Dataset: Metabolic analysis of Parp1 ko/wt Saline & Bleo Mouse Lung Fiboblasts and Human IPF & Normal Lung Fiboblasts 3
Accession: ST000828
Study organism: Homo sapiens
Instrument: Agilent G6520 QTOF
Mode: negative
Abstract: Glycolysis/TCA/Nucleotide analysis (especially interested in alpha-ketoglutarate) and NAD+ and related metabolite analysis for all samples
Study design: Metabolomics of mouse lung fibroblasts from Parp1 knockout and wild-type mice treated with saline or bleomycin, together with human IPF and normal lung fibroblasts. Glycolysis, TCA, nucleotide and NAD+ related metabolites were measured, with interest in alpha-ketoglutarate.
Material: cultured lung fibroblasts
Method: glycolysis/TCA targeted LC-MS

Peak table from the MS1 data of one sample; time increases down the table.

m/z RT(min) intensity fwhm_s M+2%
176.988 3.19 1.3e3 48 -
619.477 3.21 3.2e3 17 -
633.455 3.21 2.1e3 12 -
473.281 3.21 1.9e3 10 -
303.076 3.21 1.5e3 10 -
685.588 3.21 1.1e3 11 -
130.086 3.21 8.0e2 18 -
508.350 3.21 8.0e2 7 -
340.989 3.21 7.7e2 20 -
526.292 3.23 3.0e3 11 -
528.306 3.23 2.5e3 13 -
632.489 3.23 1.2e3 10 -
968.998 3.23 8.6e2 54 -
450.299 3.23 7.9e2 5 -
560.434 3.26 2.6e3 18 -
709.371 3.28 1.8e3 12 -
576.447 3.28 1.7e3 17 -
847.641 3.28 9.2e2 9 -
299.008 3.28 8.8e2 6 -
479.303 3.29 3.0e3 17 -
224.027 3.29 9.0e2 12 -
825.562 3.31 2.2e3 36 -
620.475 3.31 1.6e3 16 -
321.210 3.31 1.5e3 14 -
279.232 3.31 1.1e3 10 -
381.233 3.31 9.0e2 8 -
438.292 3.33 2.1e3 16 -
477.297 3.33 1.8e3 13 -
454.284 3.33 1.6e3 13 -
200.057 3.33 1.4e3 33 -
259.097 3.33 1.4e3 41 -
335.222 3.33 1.2e3 12 -
634.469 3.33 8.6e2 7 -
463.289 3.34 2.3e3 11 -
783.520 3.34 1.4e3 14 -
242.174 3.34 1.1e3 54 -
476.277 3.36 2.3e3 16 -
150.935 3.36 1.2e3 15 -
289.109 3.38 1.2e3 7 -
337.208 3.38 8.3e2 7 -
